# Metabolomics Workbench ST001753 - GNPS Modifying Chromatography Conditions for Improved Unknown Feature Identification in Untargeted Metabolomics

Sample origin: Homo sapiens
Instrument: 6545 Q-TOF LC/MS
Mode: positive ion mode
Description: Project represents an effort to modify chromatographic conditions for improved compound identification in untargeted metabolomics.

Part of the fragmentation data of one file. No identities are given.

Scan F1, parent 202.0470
m/z | 56.9641 | 67.9333 | 81.0311 | 84.9609 | 108.0422 | 111.8694 | 111.8929 | 112.8763 | 112.9282 | 142.1217 | 151.8661 | 152.8654 | 160.9926 | 169.8732 | 183.8572 | 183.9021 | 183.9185 | 184.9012
RelativeIntensity | 88 | 17 | 26 | 46 | 21 | 32 | 67 | 86 | 3 | 21 | 100 | 41 | 4 | 12 | 86 | 5 | 3 | 4

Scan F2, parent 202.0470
m/z | 56.9355 | 86.0978 | 96.9194 | 105.0336 | 111.8670 | 112.9547 | 116.9821 | 146.0622 | 152.8668 | 157.8696 | 158.0971 | 158.1591 | 160.0871 | 171.9853 | 172.0350 | 173.9627
RelativeIntensity | 51 | 25 | 31 | 62 | 4 | 6 | 55 | 22 | 55 | 30 | 100 | 6 | 60 | 91 | 4 | 40

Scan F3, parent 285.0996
m/z | 57.0701 | 107.0866 | 123.0772 | 142.1221 | 151.1493 | 162.8777 | 166.8687 | 197.8878 | 198.0314 | 199.1044 | 203.1436 | 203.1712 | 207.8735 | 223.0932 | 233.8064 | 234.8945 | 244.9837 | 252.7937 | 252.8288 | 285.0991
RelativeIntensity | 54 | 45 | 23 | 42 | 48 | 95 | 33 | 22 | 37 | 55 | 57 | 6 | 42 | 15 | 11 | 4 | 38 | 100 | 11 | 35

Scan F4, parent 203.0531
m/z | 56.9644 | 70.9567 | 82.0077 | 84.9304 | 89.0396 | 96.9141 | 116.8757 | 116.9176 | 129.8617 | 140.9441
RelativeIntensity | 25 | 8 | 22 | 10 | 16 | 22 | 100 | 8 | 12 | 57

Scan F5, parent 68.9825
m/z | 40.4942 | 41.0021 | 41.0382 | 41.0513 | 42.0350 | 42.0601 | 55.9341
RelativeIntensity | 31 | 49 | 51 | 8 | 100 | 8 | 29

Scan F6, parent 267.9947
m/z | 147.0118 | 147.9818 | 163.0061 | 226.9655
RelativeIntensity | 29 | 27 | 100 | 10

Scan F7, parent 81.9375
m/z | 46.9675 | 46.9986 | 78.0400 | 80.0478
RelativeIntensity | 100 | 4 | 22 | 10

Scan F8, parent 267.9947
m/z | 69.0697 | 72.0792 | 96.9369 | 120.9942 | 125.9756 | 147.0105 | 147.9826 | 148.9832 | 153.9731 | 163.0060 | 226.9677 | 231.9070
RelativeIntensity | 5 | 5 | 5 | 3 | 4 | 34 | 19 | 5 | 3 | 100 | 12 | 5

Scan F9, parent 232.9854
m/z | 62.9916 | 70.9810 | 79.0555 | 84.9595 | 96.9941 | 128.8693 | 151.0141 | 153.0254 | 153.9979 | 167.0057 | 169.0242 | 173.9069 | 173.9467 | 189.0049
RelativeIntensity | 5 | 97 | 42 | 38 | 15 | 91 | 44 | 37 | 51 | 4 | 100 | 64 | 4 | 16

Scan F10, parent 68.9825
m/z | 49.9893
RelativeIntensity | 100

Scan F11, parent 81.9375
m/z | 54.0324 | 54.9472 | 65.0384 | 79.0553
RelativeIntensity | 45 | 100 | 47 | 14

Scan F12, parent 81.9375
m/z | 40.9867 | 53.0389 | 53.0590 | 53.0692 | 55.9340 | 67.0430
RelativeIntensity | 12 | 100 | 12 | 5 | 17 | 31

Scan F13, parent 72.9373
m/z | 44.9916 | 45.0337 | 55.9349 | 72.9372
RelativeIntensity | 10 | 8 | 95 | 100

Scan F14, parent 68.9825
m/z | 41.0383 | 42.0334 | 49.9867 | 53.9391
RelativeIntensity | 85 | 100 | 65 | 7

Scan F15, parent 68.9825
m/z | 40.9866 | 42.0329 | 49.0803
RelativeIntensity | 29 | 14 | 100

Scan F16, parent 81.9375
m/z | 40.9870 | 53.0395 | 53.9402 | 55.0283
RelativeIntensity | 50 | 100 | 34 | 20

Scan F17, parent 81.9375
m/z | 54.0320
RelativeIntensity | 100

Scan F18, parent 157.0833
m/z | 50.9540 | 51.9399 | 52.9482 | 53.9389 | 57.0687 | 66.9368 | 72.9866 | 83.9300 | 94.0671 | 96.9364 | 97.0087 | 98.0180 | 112.1103 | 119.0722 | 138.9502 | 141.0208 | 142.0721 | 157.0798
RelativeIntensity | 54 | 58 | 100 | 4 | 12 | 7 | 22 | 36 | 18 | 84 | 54 | 45 | 25 | 30 | 57 | 29 | 8 | 12

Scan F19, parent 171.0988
m/z | 52.9483 | 53.9390 | 68.9424 | 70.9567 | 72.0767 | 78.9504 | 93.9690 | 94.9638 | 94.9746 | 96.9380 | 97.9370 | 97.9667 | 98.9521 | 116.8912 | 120.9507 | 122.9684 | 126.9473
RelativeIntensity | 46 | 51 | 31 | 54 | 19 | 4 | 100 | 28 | 55 | 55 | 45 | 43 | 17 | 9 | 30 | 83 | 22

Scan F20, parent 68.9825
m/z | 40.4941 | 41.0383 | 41.0600 | 42.0335 | 54.0339
RelativeIntensity | 100 | 76 | 6 | 43 | 57

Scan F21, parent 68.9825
m/z | 40.6690 | 42.0329 | 49.9879 | 50.0210
RelativeIntensity | 17 | 15 | 100 | 4

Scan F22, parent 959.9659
m/z | 341.0009 | 813.6780 | 888.4674 | 959.9679
RelativeIntensity | 17 | 15 | 28 | 100

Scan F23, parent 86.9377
m/z | 40.9699 | 42.9664 | 56.0487 | 56.9407 | 57.9437 | 69.9331 | 70.9424
RelativeIntensity | 26 | 44 | 41 | 12 | 7 | 100 | 70

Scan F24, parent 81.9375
m/z | 67.0428
RelativeIntensity | 100

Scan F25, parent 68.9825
m/z | 41.0032 | 41.0382 | 42.0344 | 65.9649
RelativeIntensity | 27 | 38 | 100 | 16

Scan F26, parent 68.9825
m/z | 40.0184 | 42.0352 | 52.9401 | 53.9398 | 59.9610 | 59.9895 | 68.9847
RelativeIntensity | 37 | 35 | 18 | 21 | 100 | 4 | 19

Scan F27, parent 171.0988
m/z | 52.9394 | 53.9489 | 56.0475 | 93.9689 | 94.9719 | 95.0825 | 96.9381 | 97.9364 | 100.0001 | 104.9575 | 110.9723 | 120.9532 | 124.8937 | 127.0440 | 127.8877
RelativeIntensity | 16 | 37 | 11 | 100 | 15 | 33 | 21 | 49 | 21 | 8 | 20 | 18 | 5 | 32 | 12

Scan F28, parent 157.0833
m/z | 50.9525 | 52.9487 | 52.9691 | 56.9649 | 67.0036 | 67.9354 | 72.9360 | 72.9870 | 73.0404 | 74.9329 | 82.9463 | 83.9290 | 84.9273 | 86.0180 | 96.9363 | 96.9553 | 98.9939 | 112.9641 | 115.0576 | 116.9757 | 120.9531 | 124.9627 | 128.0683 | 138.9518 | 157.0807
RelativeIntensity | 9 | 100 | 4 | 28 | 40 | 23 | 21 | 51 | 21 | 31 | 34 | 76 | 8 | 37 | 34 | 14 | 10 | 18 | 27 | 18 | 26 | 21 | 5 | 6 | 6

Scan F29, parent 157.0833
m/z | 52.9476 | 53.9481 | 56.9414 | 67.9337 | 69.0713 | 72.0821 | 73.0391 | 83.9302 | 84.9370 | 92.9648 | 94.9430 | 96.9376 | 97.1167 | 97.9458 | 108.9475 | 108.9687 | 112.9624 | 120.9412
RelativeIntensity | 89 | 61 | 42 | 18 | 4 | 24 | 64 | 56 | 22 | 48 | 19 | 100 | 6 | 32 | 6 | 26 | 7 | 15

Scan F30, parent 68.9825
m/z | 41.0400 | 41.0705 | 42.0348 | 53.9380 | 53.9638
RelativeIntensity | 100 | 9 | 47 | 91 | 4

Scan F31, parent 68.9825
m/z | 68.9522 | 68.9819 | 69.0441 | 69.0515
RelativeIntensity | 100 | 3 | 49 | 37

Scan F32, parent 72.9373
m/z | 43.0186 | 44.9925 | 45.0333 | 55.9349 | 57.0331 | 57.0583 | 72.9373
RelativeIntensity | 4 | 10 | 6 | 100 | 3 | 4 | 97

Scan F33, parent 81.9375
m/z | 54.0409 | 67.9525 | 67.9777 | 79.9427
RelativeIntensity | 23 | 100 | 6 | 58

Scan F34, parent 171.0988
m/z | 52.9376 | 53.9488 | 78.9528 | 81.9480 | 83.0502 | 92.9644 | 94.9737 | 96.9383 | 97.0757 | 97.9377 | 110.9719 | 120.9523 | 122.9543 | 122.9693 | 124.9542 | 138.9603 | 140.9631 | 171.0955
RelativeIntensity | 5 | 19 | 22 | 15 | 17 | 21 | 64 | 6 | 19 | 23 | 35 | 100 | 20 | 64 | 32 | 30 | 13 | 17

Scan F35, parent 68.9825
m/z | 40.9872 | 41.0151 | 41.0377 | 42.0347 | 42.0598 | 52.9389
RelativeIntensity | 100 | 4 | 34 | 94 | 4 | 48

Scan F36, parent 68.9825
m/z | 40.4950 | 40.5181 | 41.0215 | 42.0338 | 65.9639
RelativeIntensity | 70 | 4 | 78 | 100 | 51

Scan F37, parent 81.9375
m/z | 41.0388 | 42.2136
RelativeIntensity | 100 | 11

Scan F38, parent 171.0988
m/z | 53.9474 | 53.9773 | 69.0710 | 93.9731 | 97.8712 | 97.9407 | 97.9578 | 98.9578 | 104.9569 | 112.0377 | 112.0588 | 118.0650 | 120.9488 | 122.9683 | 137.9615 | 138.9597 | 152.9730
RelativeIntensity | 56 | 3 | 50 | 16 | 39 | 24 | 5 | 6 | 42 | 48 | 6 | 23 | 30 | 100 | 16 | 9 | 27

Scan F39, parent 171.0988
m/z | 51.9403 | 52.9386 | 55.0543 | 80.9435 | 81.9423 | 94.9730 | 95.0299 | 96.9365 | 96.9968 | 97.0494 | 97.9376 | 122.9684 | 138.9637 | 152.8991
RelativeIntensity | 4 | 18 | 12 | 3 | 6 | 10 | 15 | 10 | 17 | 32 | 51 | 100 | 9 | 24

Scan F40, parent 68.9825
m/z | 40.4941 | 41.0390 | 53.9391 | 65.9627
RelativeIntensity | 93 | 100 | 42 | 49
